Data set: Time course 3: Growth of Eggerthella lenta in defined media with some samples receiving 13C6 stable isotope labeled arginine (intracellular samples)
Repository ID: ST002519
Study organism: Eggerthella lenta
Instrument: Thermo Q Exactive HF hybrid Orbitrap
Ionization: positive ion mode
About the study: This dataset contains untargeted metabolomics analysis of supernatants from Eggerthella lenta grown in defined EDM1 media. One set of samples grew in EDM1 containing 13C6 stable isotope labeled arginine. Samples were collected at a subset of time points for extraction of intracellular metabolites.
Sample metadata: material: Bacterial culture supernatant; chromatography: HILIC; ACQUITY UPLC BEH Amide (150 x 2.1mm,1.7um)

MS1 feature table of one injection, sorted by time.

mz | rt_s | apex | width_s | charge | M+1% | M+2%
137.998 | 81 | 4.6e4 | 2 | - | - | -
178.990 | 81 | 4.2e4 | 4 | - | - | -
214.120 | 82 | 9.9e4 | 4 | - | - | -
182.969 | 82 | 8.1e4 | 17 | - | - | -
289.293 | 82 | 5.5e4 | 11 | - | - | -
98.966 | 82 | 5.0e4 | 4 | - | - | -
84.946 | 82 | 4.8e4 | 11 | - | - | -
540.724 | 82 | 4.3e4 | 10 | - | - | -
145.097 | 82 | 4.1e4 | 3 | - | - | -
200.075 | 83 | 4.4e4 | 3 | - | - | -
127.975 | 83 | 3.5e4 | 3 | - | - | -
218.091 | 83 | 6.4e4 | 12 | - | - | -
144.994 | 83 | 4.7e4 | 4 | - | - | -
97.965 | 84 | 7.5e4 | 5 | - | - | -
133.927 | 84 | 6.6e4 | 32 | - | - | -
90.507 | 84 | 6.3e4 | 11 | - | - | -
183.033 | 84 | 6.4e4 | 7 | - | - | -
99.055 | 84 | 6.2e4 | 39 | - | - | -
214.049 | 85 | 8.4e4 | 16 | - | - | -
213.974 | 85 | 6.9e4 | 22 | - | - | -
99.100 | 85 | 6.9e4 | 12 | - | - | -
437.816 | 85 | 6.3e4 | 14 | - | - | -
119.975 | 85 | 5.2e4 | 17 | - | - | -
393.795 | 85 | 4.0e4 | 11 | - | - | -
198.149 | 86 | 3.0e5 | 2 | - | - | -
198.177 | 86 | 2.9e5 | 6 | - | - | -
216.160 | 86 | 2.7e5 | 3 | - | - | -
341.924 | 86 | 2.3e5 | 32 | - | - | -
213.210 | 86 | 1.6e5 | 4 | - | - | -
215.105 | 86 | 1.3e5 | 5 | - | - | -
197.167 | 86 | 1.0e5 | 26 | - | - | -
99.969 | 86 | 9.7e4 | 8 | - | - | -
141.971 | 86 | 9.2e4 | 8 | - | - | -
146.987 | 86 | 8.7e4 | 5 | - | - | -
99.014 | 86 | 8.1e4 | 3 | - | - | -
228.105 | 86 | 7.7e4 | 29 | - | - | -
277.860 | 86 | 7.1e4 | 7 | - | - | -
128.107 | 86 | 6.8e4 | 24 | - | - | -
170.174 | 86 | 6.3e4 | 18 | - | - | -
241.228 | 86 | 5.7e4 | 5 | - | - | -
183.962 | 86 | 5.7e4 | 13 | - | - | -
233.121 | 86 | 5.5e4 | 3 | - | - | -
302.916 | 86 | 4.7e4 | 6 | - | - | -
105.070 | 86 | 4.5e4 | 7 | - | - | -
91.505 | 86 | 3.4e4 | 4 | - | - | -
141.953 | 86 | 3.2e5 | 6 | - | - | -
214.067 | 86 | 2.6e5 | 8 | - | - | -
408.788 | 86 | 1.3e5 | 21 | - | - | -
196.156 | 86 | 1.1e5 | 11 | - | - | -
137.999 | 86 | 5.7e4 | 14 | - | - | -
266.259 | 86 | 5.6e4 | 6 | - | - | -
404.816 | 86 | 5.4e4 | 33 | - | - | -
182.022 | 86 | 5.2e4 | 30 | - | - | -
168.920 | 86 | 4.1e4 | 12 | - | - | -
182.975 | 87 | 2.8e5 | 11 | - | - | -
214.029 | 87 | 2.2e5 | 7 | - | - | -
141.969 | 87 | 1.4e5 | 10 | - | - | -
211.181 | 87 | 8.3e4 | 15 | - | - | -
196.220 | 87 | 8.0e4 | 31 | - | - | -
213.197 | 87 | 7.6e4 | 23 | - | - | -
330.300 | 87 | 6.9e4 | 15 | - | - | -
221.994 | 87 | 6.5e4 | 21 | - | - | -
90.091 | 87 | 6.4e4 | 21 | - | - | -
129.102 | 87 | 5.9e4 | 10 | - | - | -
337.121 | 87 | 5.9e4 | 26 | - | - | -
201.865 | 87 | 5.0e4 | 5 | - | - | -
82.228 | 87 | 4.0e4 | 17 | - | - | -
209.946 | 87 | 6.7e4 | 9 | - | - | -
145.015 | 87 | 6.5e4 | 13 | - | - | -
194.173 | 87 | 5.6e4 | 7 | - | - | -
224.993 | 87 | 5.1e4 | 3 | - | - | -
362.803 | 87 | 5.0e4 | 15 | - | - | -
142.984 | 87 | 4.1e4 | 4 | - | - | -
110.060 | 87 | 4.1e4 | 12 | - | - | -
449.814 | 88 | 9.9e4 | 17 | - | - | -
165.139 | 88 | 7.2e4 | 8 | - | - | -
158.998 | 88 | 5.8e4 | 9 | - | - | -
125.090 | 88 | 5.1e4 | 11 | - | - | -
336.803 | 88 | 4.7e4 | 11 | - | - | -
313.144 | 88 | 4.7e4 | 7 | - | - | -
115.964 | 88 | 1.3e5 | 14 | - | - | -
272.295 | 88 | 1.3e5 | 21 | - | - | -
215.104 | 88 | 1.2e5 | 7 | - | - | -
141.929 | 88 | 1.2e5 | 10 | - | - | -
141.947 | 88 | 1.0e5 | 14 | - | - | -
146.987 | 88 | 8.7e4 | 4 | - | - | -
108.518 | 88 | 7.5e4 | 29 | - | - | -
158.097 | 88 | 7.4e4 | 51 | - | - | -
184.540 | 88 | 7.3e4 | 15 | - | - | -
214.131 | 88 | 6.1e4 | 10 | - | - | -
196.152 | 88 | 5.8e4 | 13 | - | - | -
155.118 | 88 | 5.4e4 | 9 | - | - | -
117.074 | 88 | 4.9e4 | 7 | - | - | -
180.022 | 88 | 4.3e4 | 4 | - | - | -
142.988 | 88 | 3.4e4 | 4 | - | - | -
343.212 | 88 | 3.4e4 | 6 | - | - | -
198.177 | 89 | 2.8e5 | 5 | - | - | -
184.134 | 89 | 1.6e5 | 4 | - | - | -
220.170 | 89 | 7.9e4 | 36 | - | - | -
144.950 | 89 | 5.5e4 | 17 | - | - | -
202.144 | 89 | 6.3e4 | 2 | - | - | -
144.976 | 90 | 1.5e5 | 25 | - | - | -
88.969 | 90 | 4.0e4 | 12 | - | - | -
214.029 | 91 | 2.7e5 | 4 | - | - | -
183.985 | 91 | 1.9e5 | 14 | - | - | -
97.965 | 91 | 8.1e4 | 9 | - | - | -
159.149 | 91 | 6.4e4 | 16 | - | - | -
161.973 | 91 | 5.0e4 | 16 | - | - | -
178.991 | 91 | 4.6e4 | 10 | - | - | -
137.964 | 91 | 4.2e4 | 8 | - | - | -
394.352 | 91 | 3.8e4 | 5 | - | - | -
391.796 | 91 | 3.6e4 | 4 | - | - | -
144.989 | 91 | 1.5e5 | 43 | - | - | -
215.105 | 91 | 1.3e5 | 10 | - | - | -
89.107 | 91 | 5.2e4 | 12 | - | - | -
264.244 | 91 | 3.6e4 | 7 | - | - | -
302.269 | 92 | 1.8e5 | 22 | - | - | -
213.213 | 92 | 1.6e5 | 3 | - | - | -
140.967 | 92 | 1.1e5 | 14 | - | - | -
99.969 | 92 | 1.0e5 | 5 | - | - | -
198.196 | 92 | 8.6e4 | 6 | - | - | -
196.120 | 92 | 7.2e4 | 10 | - | - | -
228.232 | 92 | 5.9e4 | 5 | - | - | -
105.070 | 92 | 5.4e4 | 19 | - | - | -
539.725 | 92 | 4.4e4 | 6 | - | - | -
112.956 | 92 | 2.5e5 | 54 | - | - | -
304.892 | 92 | 1.3e5 | 24 | - | - | -
97.040 | 92 | 1.1e5 | 14 | - | - | -
146.974 | 92 | 7.5e4 | 15 | - | - | -
187.981 | 92 | 6.5e4 | 9 | - | - | -
122.964 | 92 | 6.5e4 | 21 | - | - | -
111.055 | 92 | 6.3e4 | 13 | - | - | -
145.014 | 92 | 5.7e4 | 31 | - | - | -
316.797 | 92 | 5.3e4 | 12 | - | - | -
128.963 | 92 | 5.2e4 | 5 | - | - | -
143.090 | 92 | 5.2e4 | 7 | - | - | -
100.078 | 92 | 4.5e4 | 3 | - | - | -
320.885 | 92 | 4.1e4 | 4 | - | - | -
371.316 | 92 | 3.8e4 | 5 | - | - | -
182.997 | 93 | 2.0e5 | 3 | - | - | -
131.930 | 93 | 1.7e5 | 54 | - | - | -
99.014 | 93 | 1.3e5 | 4 | - | - | -
97.972 | 93 | 8.9e4 | 6 | - | - | -
181.015 | 93 | 5.2e4 | 23 | - | - | -
198.177 | 93 | 2.9e5 | 12 | - | - | -
182.976 | 93 | 2.8e5 | 20 | - | - | -
182.978 | 93 | 2.4e5 | 6 | - | - | -
74.109 | 93 | 7.9e4 | 7 | - | - | -
394.793 | 94 | 6.1e4 | 8 | - | - | -
317.900 | 94 | 4.7e4 | 4 | - | - | -
180.150 | 94 | 4.2e4 | 4 | - | - | -
156.138 | 94 | 3.7e4 | 9 | - | - | -
145.105 | 94 | 3.3e4 | 8 | - | - | -
141.988 | 94 | 6.2e4 | 6 | - | - | -
137.108 | 94 | 3.0e4 | 5 | - | - | -
141.991 | 95 | 8.0e4 | 7 | - | - | -
240.181 | 95 | 7.3e4 | 6 | - | - | -
199.001 | 95 | 4.6e4 | 8 | - | - | -
214.116 | 96 | 1.6e5 | 18 | - | - | -
144.963 | 96 | 7.8e4 | 29 | - | - | -
208.170 | 96 | 6.3e4 | 30 | - | - | -
232.113 | 96 | 5.8e4 | 6 | - | - | -
136.076 | 96 | 5.7e4 | 45 | - | - | -
214.204 | 96 | 5.6e4 | 8 | - | - | -
100.039 | 96 | 4.9e4 | 13 | - | - | -
154.123 | 96 | 3.9e4 | 8 | - | - | -
200.074 | 96 | 3.4e4 | 6 | - | - | -
188.128 | 96 | 2.5e5 | 3 | - | - | -
99.969 | 96 | 1.0e5 | 6 | - | - | -
214.123 | 96 | 9.2e4 | 15 | - | - | -
198.196 | 96 | 9.1e4 | 3 | - | - | -
233.186 | 96 | 7.9e4 | 3 | - | - | -
146.987 | 96 | 7.5e4 | 4 | - | - | -
494.812 | 96 | 5.8e4 | 36 | - | - | -
277.860 | 96 | 4.9e4 | 5 | - | - | -
198.160 | 96 | 4.8e4 | 4 | - | - | -
247.864 | 96 | 4.6e4 | 5 | - | - | -
130.050 | 96 | 4.2e4 | 8 | - | - | -
130.159 | 97 | 3.1e5 | 50 | - | - | -
183.031 | 97 | 9.1e4 | 18 | - | - | -
99.014 | 97 | 8.0e4 | 4 | - | - | -
196.183 | 97 | 7.0e4 | 13 | - | - | -
228.008 | 97 | 6.8e4 | 38 | - | - | -
144.992 | 97 | 5.8e4 | 10 | - | - | -
313.144 | 97 | 4.3e4 | 12 | - | - | -
111.522 | 97 | 3.7e4 | 6 | - | - | -
140.952 | 97 | 3.7e4 | 4 | - | - | -
112.095 | 97 | 3.0e4 | 4 | - | - | -
84.045 | 97 | 4.9e4 | 16 | - | - | -
187.017 | 97 | 4.9e4 | 11 | - | - | -
132.099 | 97 | 4.7e4 | 7 | - | - | -
125.090 | 97 | 4.3e4 | 5 | - | - | -
139.993 | 97 | 3.8e4 | 14 | - | - | -
539.725 | 97 | 3.6e4 | 8 | - | - | -
196.155 | 98 | 1.2e5 | 3 | - | - | -
182.970 | 98 | 9.5e4 | 18 | - | - | -
176.144 | 98 | 4.8e4 | 10 | - | - | -
214.029 | 98 | 1.4e5 | 4 | - | - | -
214.210 | 98 | 4.3e4 | 6 | - | - | -
97.974 | 98 | 4.3e4 | 8 | - | - | -
